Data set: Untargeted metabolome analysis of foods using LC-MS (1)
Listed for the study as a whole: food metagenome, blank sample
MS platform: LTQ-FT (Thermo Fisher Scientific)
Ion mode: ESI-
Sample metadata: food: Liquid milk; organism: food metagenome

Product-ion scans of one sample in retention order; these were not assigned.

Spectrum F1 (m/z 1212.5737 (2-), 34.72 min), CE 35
Ion m/z:
1088.601,1146.487,1153.627,1159.852,1160.539,1168.631,1181.498,1182.246,1190.598,1992.000
Height:
3,3,3,4,3,36,16,9,100,41

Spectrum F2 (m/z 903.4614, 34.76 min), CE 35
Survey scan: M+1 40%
Ion m/z:
797.502,815.453,816.533,829.314,830.469,841.574,859.483,860.483,873.474,885.402
Height:
2,19,11,3,3,4,100,46,5,6

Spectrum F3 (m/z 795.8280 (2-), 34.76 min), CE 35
Ion m/z:
591.381,702.701,716.169,724.919,737.933,738.654,746.985,747.670,765.079,774.164,787.036,902.602,1495.091,1512.656
Height:
5,6,14,21,83,7,100,19,12,29,14,5,6,9

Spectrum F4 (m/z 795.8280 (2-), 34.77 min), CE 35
Ion m/z:
702.963,715.950,724.957,725.579,738.152,738.955,747.160,748.008,765.204,774.216,1476.859,1494.648,1512.493,1513.700
Height:
5,11,13,9,49,4,100,12,14,23,8,5,7,4

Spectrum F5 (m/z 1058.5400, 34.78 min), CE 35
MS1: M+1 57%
Ion m/z:
522.457,552.321,614.416,695.585,707.491,725.496,885.473,927.552,1004.580,1010.627,1016.507,1022.495,1028.639,1040.673
Height:
9,6,8,47,12,100,11,10,6,15,12,38,52,73

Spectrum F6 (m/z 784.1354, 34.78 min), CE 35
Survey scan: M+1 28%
Ion m/z:
346.092,407.990,426.301,437.267,542.130,624.530,700.885,723.668,730.007,757.468,765.682,766.508,774.540,775.347
Height:
62,2,9,100,10,2,5,4,5,5,20,10,9,10

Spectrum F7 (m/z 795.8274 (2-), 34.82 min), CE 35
Ion m/z:
703.142,716.043,724.941,725.549,737.941,738.607,746.949,747.575,765.045,773.944,774.567,786.975,1494.602,1512.751
Height:
4,18,20,9,56,12,100,20,11,12,7,4,10,5

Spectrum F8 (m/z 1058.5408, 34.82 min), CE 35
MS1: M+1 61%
Ion m/z:
522.300,614.429,695.592,725.558,812.464,885.442,927.522,1010.522,1016.622,1022.499,1023.522,1028.587,1040.641,1041.684
Height:
13,12,56,100,8,23,27,13,10,31,6,44,53,8

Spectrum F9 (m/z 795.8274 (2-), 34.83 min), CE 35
Ion m/z:
716.142,724.929,725.608,738.211,739.066,746.959,747.563,765.032,774.060,774.911,786.968,902.705,1512.738,1513.802
Height:
15,12,20,66,8,100,58,13,16,5,13,4,5,8

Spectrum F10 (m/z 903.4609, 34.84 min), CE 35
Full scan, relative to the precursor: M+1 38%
Ion m/z:
816.413,817.574,830.421,842.459,859.890,860.493,861.485,874.491,875.430,886.350
Height:
25,8,3,4,23,100,41,5,3,5

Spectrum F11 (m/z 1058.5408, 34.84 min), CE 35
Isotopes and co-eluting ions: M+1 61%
Ion m/z:
695.532,696.512,707.453,725.551,726.628,885.593,927.578,1017.652,1022.714,1023.690,1028.691,1029.629,1040.599,1041.514
Height:
41,30,17,100,58,19,25,16,17,31,25,30,57,68

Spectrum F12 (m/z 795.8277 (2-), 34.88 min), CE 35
Ion m/z:
694.060,715.862,724.915,725.529,738.005,746.893,747.553,764.973,773.977,902.642,1494.573,1495.649,1512.632,1513.721
Height:
3,9,26,8,82,100,25,18,17,7,12,3,12,3

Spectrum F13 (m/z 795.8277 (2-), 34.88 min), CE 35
Ion m/z:
716.073,725.150,738.104,746.902,747.515,765.182,774.065,777.708,778.600,787.034,902.477,1494.544,1495.670,1512.717
Height:
17,39,87,100,92,27,27,5,6,15,5,12,8,6

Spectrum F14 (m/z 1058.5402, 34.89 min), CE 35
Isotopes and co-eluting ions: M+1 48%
Ion m/z:
522.499,552.480,614.652,695.642,702.674,708.440,725.439,912.990,927.547,1016.726,1022.640,1028.490,1040.634,1041.744
Height:
22,11,7,45,11,7,100,7,25,21,42,23,79,34

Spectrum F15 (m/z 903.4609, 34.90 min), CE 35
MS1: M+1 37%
Ion m/z:
815.851,816.527,817.565,830.444,842.554,859.698,860.493,861.562,874.548,875.572,886.587
Height:
3,18,6,4,5,9,100,31,6,2,3

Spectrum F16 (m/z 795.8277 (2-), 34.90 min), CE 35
Ion m/z:
716.430,725.270,726.052,738.258,739.059,747.344,748.031,765.231,773.786,774.399,775.090,787.078,1495.759,1513.700
Height:
12,23,7,39,12,100,19,10,5,7,4,12,6,7

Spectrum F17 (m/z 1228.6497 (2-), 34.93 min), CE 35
Ion m/z:
468.298,923.524,969.612,1058.394,1102.360,1163.390,1208.018,1211.516,1515.790,1516.853,1874.044,1875.083,1970.941,1972.033
Height:
35,70,52,42,53,34,86,67,56,37,41,37,100,95

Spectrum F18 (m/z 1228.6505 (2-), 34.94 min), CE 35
Ion m/z:
468.385,923.528,969.894,1058.470,1102.406,1207.948,1211.452,1212.365,1515.773,1516.708,1874.000,1970.929,1972.002,1972.992
Height:
46,85,79,45,41,96,70,61,58,40,35,98,100,39

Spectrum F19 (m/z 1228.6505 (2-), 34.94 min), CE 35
Ion m/z:
468.343,923.486,969.607,1058.234,1102.068,1150.614,1163.223,1207.770,1211.051,1211.734,1515.790,1873.971,1954.050,1970.981
Height:
15,58,39,22,26,22,16,79,27,30,44,37,15,100

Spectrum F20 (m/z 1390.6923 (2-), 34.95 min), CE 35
Ion m/z:
1228.564,1270.766,1291.645,1292.266,1300.713,1301.349,1373.552,1977.952
Height:
11,23,21,7,100,8,3,7

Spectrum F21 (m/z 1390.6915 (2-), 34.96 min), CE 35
Ion m/z:
1228.785,1229.455,1249.783,1271.028,1283.309,1292.033,1292.829,1301.007
Height:
6,5,3,21,2,22,3,100

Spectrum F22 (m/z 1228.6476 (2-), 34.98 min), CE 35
Ion m/z:
468.341,923.581,969.719,1058.504,1150.942,1208.068,1211.513,1212.360,1515.827,1516.886,1873.930,1875.098,1971.044,1971.975
Height:
41,75,55,41,28,80,100,30,53,23,28,25,83,81

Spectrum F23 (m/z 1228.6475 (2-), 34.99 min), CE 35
Ion m/z:
468.283,923.555,969.564,992.640,1058.242,1102.235,1150.674,1163.198,1207.718,1211.494,1515.766,1874.031,1953.973,1970.985
Height:
26,63,36,10,19,29,18,21,49,49,52,35,16,100

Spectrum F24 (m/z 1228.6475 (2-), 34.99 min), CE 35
Ion m/z:
923.569,969.874,1058.457,1102.820,1163.487,1208.015,1211.511,1212.350,1515.799,1516.838,1874.984,1971.002,1972.058,1973.046
Height:
70,76,44,39,37,79,71,37,49,44,42,94,100,42

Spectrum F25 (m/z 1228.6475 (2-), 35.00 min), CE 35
Ion m/z:
923.560,924.529,970.030,1058.762,1163.654,1208.434,1211.585,1212.346,1515.893,1516.811,1875.063,1970.950,1972.031,1972.995
Height:
54,50,53,42,30,81,36,76,29,56,37,33,100,68

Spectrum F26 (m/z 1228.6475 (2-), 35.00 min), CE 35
Ion m/z:
923.456,924.461,970.813,1059.082,1164.106,1208.953,1212.065,1212.913,1516.855,1517.770,1876.096,1972.261,1973.065,1974.086
Height:
32,43,45,29,36,100,39,56,30,39,34,50,63,51

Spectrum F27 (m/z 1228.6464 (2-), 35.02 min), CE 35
Ion m/z:
468.373,923.531,969.624,1058.313,1102.498,1163.400,1207.853,1211.514,1212.300,1515.687,1516.740,1874.003,1970.990,1972.037
Height:
32,84,66,31,62,28,78,68,29,69,29,39,100,88

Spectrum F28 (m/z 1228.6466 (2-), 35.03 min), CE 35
Ion m/z:
468.378,923.491,969.588,1058.211,1102.154,1150.579,1163.195,1207.736,1211.515,1515.778,1873.960,1952.897,1953.915,1970.956
Height:
22,53,31,14,31,16,15,42,57,56,41,12,17,100

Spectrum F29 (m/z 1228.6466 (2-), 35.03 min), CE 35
Ion m/z:
468.295,923.498,969.600,970.374,1207.865,1208.625,1211.542,1212.367,1515.804,1516.768,1874.046,1971.011,1972.014,1973.091
Height:
47,91,37,36,75,40,80,64,66,44,41,100,85,41

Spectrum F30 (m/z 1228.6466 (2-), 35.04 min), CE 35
Ion m/z:
923.539,924.528,970.070,1058.712,1102.624,1208.198,1208.965,1211.632,1212.368,1516.842,1875.046,1971.188,1972.004,1973.031
Height:
51,29,53,31,34,43,36,37,53,46,31,34,100,58

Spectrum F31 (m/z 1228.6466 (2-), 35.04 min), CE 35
Ion m/z:
468.328,923.556,924.538,970.543,1103.209,1103.909,1164.375,1208.948,1212.450,1213.265,1517.781,1972.234,1973.068,1973.992
Height:
35,39,52,48,40,40,33,100,88,50,44,36,77,68

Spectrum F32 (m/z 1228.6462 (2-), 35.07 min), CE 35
Ion m/z:
923.538,924.642,970.010,1102.570,1107.273,1208.565,1211.506,1212.292,1515.744,1516.845,1875.041,1971.099,1972.073,1973.062
Height:
61,42,55,32,31,97,31,91,30,57,43,34,100,58

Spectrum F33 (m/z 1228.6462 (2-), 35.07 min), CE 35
Ion m/z:
923.529,924.495,925.567,971.046,1103.692,1209.135,1212.633,1213.432,1517.805,1875.976,1877.039,1973.051,1974.002,1975.019
Height:
35,53,44,69,36,90,73,56,42,34,45,67,100,37

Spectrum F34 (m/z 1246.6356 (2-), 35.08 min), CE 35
Ion m/z:
450.336,604.129,970.650,1077.046,1094.859,1198.819,1214.179,1229.295,1473.981,1515.837,1604.597,1874.061,1938.144,1970.781
Height:
13,18,13,17,17,32,41,13,16,62,21,71,100,15

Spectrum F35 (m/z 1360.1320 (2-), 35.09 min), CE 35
Ion m/z:
710.521,870.426,986.670,995.572,1273.238,1307.276,1311.156,1320.284,1329.255,1333.188,1338.204,1341.687,1342.384,1893.931
Height:
5,8,5,5,5,5,9,42,56,14,17,5,100,5

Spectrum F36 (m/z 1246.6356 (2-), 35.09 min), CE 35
Ion m/z:
547.110,759.467,992.888,1034.175,1043.253,1116.161,1143.259,1148.762,1226.917,1230.310,1822.472,1886.970,1948.190,1952.828
Height:
23,54,24,15,14,44,100,24,21,9,17,11,11,20

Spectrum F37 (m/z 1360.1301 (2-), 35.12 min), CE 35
Ion m/z:
710.592,870.438,986.601,995.725,1181.163,1273.166,1311.322,1320.320,1329.171,1329.863,1333.342,1338.327,1342.303,1911.774
Height:
4,7,6,8,4,5,5,36,49,9,16,14,100,4

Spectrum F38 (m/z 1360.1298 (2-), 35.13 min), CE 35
Ion m/z:
808.742,870.385,938.175,986.727,1004.094,1126.652,1273.231,1320.250,1321.042,1329.371,1333.384,1338.617,1342.471,1343.326
Height:
7,6,5,7,9,8,9,29,15,41,15,13,100,7

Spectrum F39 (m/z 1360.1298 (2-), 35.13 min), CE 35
Ion m/z:
710.499,870.629,973.498,995.509,1311.059,1320.140,1329.197,1333.252,1336.302,1338.240,1342.143,1831.844,1893.845,1911.724
Height:
6,14,5,10,6,34,50,12,7,26,100,6,8,5

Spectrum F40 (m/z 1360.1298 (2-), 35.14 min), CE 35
Ion m/z:
870.425,871.402,986.911,996.058,1181.645,1273.768,1311.661,1320.814,1329.856,1333.555,1334.261,1338.817,1342.854,1894.817
Height:
5,4,4,7,4,6,4,35,47,7,7,19,100,4

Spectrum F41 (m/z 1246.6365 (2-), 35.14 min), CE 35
Ion m/z:
468.273,961.506,1068.128,1101.225,1226.725,1227.409,1515.666,1553.408,1604.708,1893.812,1899.017,1928.981,1971.045,1991.899
Height:
40,37,40,63,37,45,100,91,49,86,48,32,31,78

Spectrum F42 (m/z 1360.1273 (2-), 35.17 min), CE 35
Ion m/z:
870.487,986.511,995.499,1273.309,1311.218,1320.286,1329.149,1329.811,1333.106,1333.828,1336.160,1338.287,1342.362,1893.748
Height:
10,6,8,7,7,38,39,9,7,10,6,14,100,6

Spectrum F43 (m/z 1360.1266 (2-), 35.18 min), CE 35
Ion m/z:
870.453,964.729,995.677,1273.388,1298.484,1311.409,1320.542,1329.093,1329.744,1333.408,1334.170,1338.448,1342.085,1342.710
Height:
12,7,15,9,7,12,54,25,44,21,8,18,59,100

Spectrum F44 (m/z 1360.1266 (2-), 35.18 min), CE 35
Ion m/z:
870.514,986.590,995.525,1181.004,1273.031,1298.078,1311.207,1320.134,1329.088,1333.438,1336.293,1338.240,1342.188,1831.647
Height:
13,12,12,5,8,7,6,44,50,20,6,23,100,6

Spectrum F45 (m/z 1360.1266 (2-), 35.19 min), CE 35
Ion m/z:
710.465,808.466,870.458,986.900,996.140,1264.815,1273.793,1311.893,1320.865,1329.619,1330.233,1333.808,1338.866,1342.860
Height:
3,3,5,5,7,3,6,7,37,29,19,14,15,100

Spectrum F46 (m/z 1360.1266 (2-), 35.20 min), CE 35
Ion m/z:
870.479,987.276,996.161,1181.933,1265.146,1274.318,1311.996,1312.819,1321.094,1321.774,1330.264,1334.295,1339.219,1343.312
Height:
4,5,8,4,3,4,3,3,23,9,51,10,13,100

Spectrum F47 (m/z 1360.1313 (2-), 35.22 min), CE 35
Ion m/z:
870.475,986.819,995.806,1181.544,1273.616,1311.619,1320.108,1320.711,1329.624,1333.524,1338.648,1342.079,1342.690,1981.431
Height:
8,7,8,5,5,7,5,34,53,16,14,7,100,37

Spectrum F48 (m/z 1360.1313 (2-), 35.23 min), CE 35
Ion m/z:
870.609,986.462,995.300,1273.076,1311.105,1320.175,1327.105,1329.114,1333.133,1336.215,1338.217,1342.228,1893.862,1911.924
Height:
7,11,7,7,11,29,6,44,11,6,19,100,9,8

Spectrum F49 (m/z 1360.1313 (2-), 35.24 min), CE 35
Ion m/z:
808.413,870.473,986.903,995.804,1264.766,1273.707,1312.301,1320.839,1329.835,1333.797,1334.642,1338.823,1342.887,1894.694
Height:
3,4,4,8,4,5,4,28,54,12,3,12,100,4

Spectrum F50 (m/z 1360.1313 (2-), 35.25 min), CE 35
Ion m/z:
870.492,995.943,996.560,1181.874,1274.309,1312.382,1321.311,1330.083,1330.828,1334.385,1339.332,1343.289,1344.187,1895.866
Height:
4,5,4,4,5,6,28,24,17,14,15,100,5,3

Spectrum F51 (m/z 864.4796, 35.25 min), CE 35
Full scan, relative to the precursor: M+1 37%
Ion m/z:
596.519,628.513,638.456,646.728,690.545,708.383,718.338,735.611,802.524,803.232,804.621,822.484,846.587,847.515
Height:
5,5,5,13,34,27,8,90,5,5,25,100,92,25

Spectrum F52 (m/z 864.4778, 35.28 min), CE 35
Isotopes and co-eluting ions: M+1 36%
Ion m/z:
561.642,573.607,579.601,638.458,646.642,690.553,707.818,708.450,735.511,804.630,822.521,823.649,846.605,847.605
Height:
4,3,5,14,17,60,9,26,100,41,96,7,75,34

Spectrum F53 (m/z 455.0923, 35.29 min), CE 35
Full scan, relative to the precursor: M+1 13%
Ion m/z:
143.171,181.138,199.040,213.008,214.110,217.858,238.892,240.988,357.133,387.211,391.882,409.394,410.196,437.207
Height:
3,13,28,100,4,4,7,12,30,6,7,4,3,17

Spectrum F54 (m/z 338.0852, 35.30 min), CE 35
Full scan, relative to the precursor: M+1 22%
Ion m/z:
112.879,130.873,174.904,193.008,294.047
Height:
7,6,5,100,2

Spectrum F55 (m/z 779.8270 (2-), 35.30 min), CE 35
Ion m/z:
510.720,722.032,731.128,732.401,752.601,1462.530,1463.761,1481.874
Height:
17,6,100,2,5,4,4,2

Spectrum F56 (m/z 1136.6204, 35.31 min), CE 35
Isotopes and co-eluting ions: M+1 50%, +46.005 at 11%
Ion m/z:
684.398,695.446,808.523,869.640,895.760,911.748,913.427,1038.570,1050.696,1075.662,1092.601,1094.786,1118.531,1119.700
Height:
4,23,3,18,5,3,5,11,10,9,100,25,6,21

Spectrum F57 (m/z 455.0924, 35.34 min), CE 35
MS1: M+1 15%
Ion m/z:
180.992,199.016,213.106,241.095,243.200,254.252,345.152,357.216,379.376,406.886,410.719,411.710,437.094
Height:
3,20,100,10,3,2,3,28,6,3,3,3,14

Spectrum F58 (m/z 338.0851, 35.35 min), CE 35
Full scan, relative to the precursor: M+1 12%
Ion m/z:
113.000,130.915,175.004,193.059,292.121,320.125
Height:
5,3,5,100,3,3

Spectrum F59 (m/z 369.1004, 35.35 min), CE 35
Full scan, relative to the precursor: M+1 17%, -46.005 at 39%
Ion m/z:
323.139,350.816
Height:
100,4

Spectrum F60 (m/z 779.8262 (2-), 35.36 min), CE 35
Ion m/z:
510.924,692.096,715.952,722.654,730.973,731.574,757.895,761.247,762.458,1040.059,1462.723,1463.727,1480.547,1481.776
Height:
13,3,2,4,100,33,8,3,3,2,4,2,10,3

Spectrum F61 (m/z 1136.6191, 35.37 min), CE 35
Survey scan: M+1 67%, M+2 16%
Ion m/z:
472.274,653.329,695.565,863.526,869.610,895.811,913.657,986.394,1035.584,1038.488,1050.828,1092.733,1094.528,1119.728
Height:
5,5,20,3,23,10,5,3,5,4,3,100,24,17

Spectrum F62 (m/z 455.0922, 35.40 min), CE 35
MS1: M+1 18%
Ion m/z:
180.909,199.043,213.102,241.087,357.255,408.235,419.001,436.353,437.226
Height:
12,37,100,3,14,3,3,4,9

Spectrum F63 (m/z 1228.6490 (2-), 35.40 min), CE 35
Ion m/z:
468.299,923.527,969.530,1102.480,1106.659,1151.000,1199.201,1208.045,1211.500,1212.299,1515.766,1873.959,1971.017,1972.022
Height:
42,61,30,44,25,30,22,100,90,21,47,41,91,73

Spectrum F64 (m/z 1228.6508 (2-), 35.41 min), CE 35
Ion m/z:
468.245,923.484,969.765,1102.468,1163.466,1208.258,1211.417,1212.317,1515.814,1516.922,1873.933,1875.022,1970.970,1971.957
Height:
42,72,59,44,34,47,53,46,44,34,40,32,71,100

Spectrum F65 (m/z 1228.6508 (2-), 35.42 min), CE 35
Ion m/z:
468.459,923.550,969.550,1102.438,1199.201,1207.727,1210.061,1211.101,1211.762,1515.640,1874.074,1969.885,1970.952,1972.092
Height:
23,35,23,22,11,33,37,41,21,16,25,100,81,21

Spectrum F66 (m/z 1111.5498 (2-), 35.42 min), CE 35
Ion m/z:
1002.562,1024.495,1030.085,1038.567,1039.204,1072.242,1081.173,1085.328,1088.494,1089.960,1094.319,1095.176,1135.494,1264.681
Height:
9,11,16,25,18,17,48,16,14,82,100,17,11,12

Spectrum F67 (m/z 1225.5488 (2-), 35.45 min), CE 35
Ion m/z:
808.340,852.226,861.065,1046.630,1176.779,1185.522,1186.144,1194.871,1198.799,1203.559,1204.177,1207.801,1606.598,1624.610
Height:
5,4,10,3,6,8,11,27,9,4,4,100,3,3

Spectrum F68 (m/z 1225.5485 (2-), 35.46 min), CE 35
Ion m/z:
710.464,808.541,852.120,861.080,1176.950,1185.894,1186.770,1194.957,1195.631,1198.507,1199.163,1203.745,1207.842,1208.604
Height:
4,4,4,10,4,20,4,29,7,5,9,5,100,31

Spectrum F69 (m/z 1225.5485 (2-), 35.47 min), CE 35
Ion m/z:
710.570,808.337,851.883,860.948,1176.681,1185.619,1194.556,1198.445,1199.124,1203.654,1207.565,1624.509,1642.711,1985.120
Height:
5,4,6,9,3,26,27,15,4,8,100,4,4,4

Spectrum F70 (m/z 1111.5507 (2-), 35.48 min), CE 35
Ion m/z:
1016.329,1024.647,1038.744,1081.068,1081.767,1089.025,1089.928,1090.761,1094.374,1095.292,1096.515,1097.122,1264.556,1410.703
Height:
12,15,47,49,38,13,82,21,100,10,10,10,10,12

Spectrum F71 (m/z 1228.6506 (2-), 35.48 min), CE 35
Ion m/z:
923.502,969.875,1102.158,1151.116,1163.353,1207.568,1208.209,1210.673,1211.470,1515.872,1516.838,1874.014,1970.967,1972.055
Height:
55,45,28,33,25,41,50,37,100,59,27,48,75,50

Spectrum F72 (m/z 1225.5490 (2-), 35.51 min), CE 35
Ion m/z:
710.470,808.398,852.169,860.843,861.461,1046.631,1176.789,1185.722,1194.846,1198.850,1203.701,1207.831,1624.616,1722.641
Height:
5,4,5,4,3,3,5,19,28,9,6,100,3,2

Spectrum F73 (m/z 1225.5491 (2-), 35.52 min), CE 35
Ion m/z:
710.419,808.431,851.890,860.957,1176.715,1185.537,1194.574,1198.539,1199.221,1203.436,1207.560,1208.200,1606.665,1624.572
Height:
5,5,4,7,6,19,34,15,4,11,100,9,5,9

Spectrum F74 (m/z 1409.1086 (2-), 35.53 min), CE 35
Ion m/z:
1092.454,1190.658,1232.475,1249.521,1374.248,1379.396,1382.322,1383.089,1383.750,1391.315,1392.360,1516.633,1534.721,1707.675
Height:
4,6,4,17,11,7,24,21,9,100,9,7,9,8

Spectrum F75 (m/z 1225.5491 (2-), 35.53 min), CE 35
Ion m/z:
808.589,852.242,860.834,861.481,1046.687,1185.837,1186.548,1194.514,1195.199,1198.893,1199.750,1203.966,1207.883,1208.597
Height:
5,7,7,5,5,18,4,9,21,9,5,10,100,24

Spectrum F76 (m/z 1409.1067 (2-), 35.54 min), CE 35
Ion m/z:
1249.542,1250.587,1373.940,1374.742,1379.495,1382.507,1383.150,1383.791,1391.118,1391.798,1392.808,1516.673,1609.601,1707.565
Height:
17,6,9,17,5,26,24,28,42,100,7,8,5,8

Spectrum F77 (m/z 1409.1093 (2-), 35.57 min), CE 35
Ion m/z:
1092.533,1186.359,1190.630,1249.556,1365.361,1374.246,1382.323,1383.266,1387.999,1391.090,1391.772,1534.648,1609.761,1707.686
Height:
6,6,6,17,9,27,30,52,7,100,62,10,7,10

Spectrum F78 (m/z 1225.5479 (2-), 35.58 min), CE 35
Ion m/z:
710.550,808.482,851.912,861.191,1176.912,1185.510,1186.202,1194.809,1198.971,1203.562,1207.801,1208.652,1624.576,1625.588
Height:
5,5,5,8,5,10,9,24,12,6,100,3,4,3

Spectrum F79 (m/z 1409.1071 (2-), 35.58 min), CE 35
Ion m/z:
1190.560,1249.585,1250.579,1374.083,1374.832,1382.466,1383.133,1383.788,1391.448,1392.312,1516.662,1534.680,1609.665,1707.564
Height:
4,12,6,11,11,19,17,24,100,20,5,5,5,6

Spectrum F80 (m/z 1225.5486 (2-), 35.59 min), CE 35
Ion m/z:
808.671,812.150,851.864,860.794,1176.582,1185.560,1194.597,1198.684,1207.561,1208.255,1606.699,1624.684,1722.694,1929.883
Height:
6,4,12,10,8,19,23,17,100,6,4,5,5,6

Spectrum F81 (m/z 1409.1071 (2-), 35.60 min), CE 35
Ion m/z:
1172.427,1232.642,1249.578,1373.303,1374.345,1375.694,1382.242,1383.173,1391.216,1392.042,1516.581,1534.720,1609.845,1707.443
Height:
4,5,14,5,11,5,19,15,100,8,8,5,5,7

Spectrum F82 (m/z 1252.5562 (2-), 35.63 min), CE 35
Ion m/z:
1151.280,1159.784,1172.896,1173.669,1181.772,1195.030,1203.548,1204.198,1208.715,1221.977,1222.708,1230.602,1231.215,1235.281
Height:
7,29,9,5,73,7,34,15,23,29,7,100,41,6

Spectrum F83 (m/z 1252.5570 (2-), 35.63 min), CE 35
Ion m/z:
656.359,1114.119,1151.106,1159.696,1164.159,1173.106,1181.606,1194.882,1203.548,1208.602,1221.965,1230.579,1231.457,1234.843
Height:
3,2,5,26,3,9,57,11,22,18,26,100,5,4

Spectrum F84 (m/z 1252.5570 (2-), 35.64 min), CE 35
Ion m/z:
1151.266,1159.894,1173.220,1181.882,1182.616,1194.875,1195.665,1203.849,1208.793,1221.933,1222.653,1230.818,1231.685,1235.300
Height:
5,16,9,47,4,4,6,23,18,18,11,100,9,6

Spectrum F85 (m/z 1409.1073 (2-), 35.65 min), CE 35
Ion m/z:
1092.499,1186.170,1190.611,1249.625,1374.392,1382.357,1383.272,1385.433,1391.316,1392.299,1498.724,1534.862,1609.532,1707.588
Height:
6,4,4,9,12,30,28,8,100,16,4,4,5,5

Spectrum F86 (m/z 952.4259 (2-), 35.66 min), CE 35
Ion m/z:
666.463,790.047,798.463,799.157,804.737,813.567,822.531,855.517,879.005,912.499,928.758,934.783,937.733,942.428
Height:
12,10,26,19,25,92,65,30,18,10,100,92,67,10

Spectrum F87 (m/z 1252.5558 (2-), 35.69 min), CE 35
Ion m/z:
656.331,1151.238,1159.661,1172.990,1181.753,1194.840,1200.075,1203.573,1204.255,1208.540,1222.205,1230.737,1234.749,1995.549
Height:
3,3,16,11,47,6,4,20,9,14,25,100,4,5

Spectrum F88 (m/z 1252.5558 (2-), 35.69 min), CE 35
Ion m/z:
1114.264,1159.659,1172.434,1173.125,1181.675,1186.632,1194.974,1203.645,1208.599,1213.135,1221.938,1230.556,1234.378,1235.497
Height:
3,16,3,6,45,6,6,26,15,4,24,100,3,7

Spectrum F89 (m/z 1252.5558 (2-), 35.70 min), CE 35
Ion m/z:
1150.972,1159.864,1173.289,1181.671,1182.335,1195.416,1200.126,1203.622,1204.232,1208.823,1221.979,1222.691,1230.549,1231.243
Height:
7,23,13,44,50,16,7,22,32,31,25,19,94,100

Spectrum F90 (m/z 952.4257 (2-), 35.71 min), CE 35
Ion m/z:
636.373,798.661,804.773,813.433,814.107,822.660,855.400,879.370,913.767,928.672,929.601,934.991,935.968,937.717
Height:
12,62,42,86,69,54,24,33,18,73,22,100,14,88

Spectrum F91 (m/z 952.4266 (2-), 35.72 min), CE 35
Ion m/z:
666.405,789.380,798.427,804.816,813.418,814.062,822.542,855.477,879.020,928.690,934.583,935.224,937.549,938.247
Height:
14,11,52,30,74,38,27,19,20,100,30,31,54,22
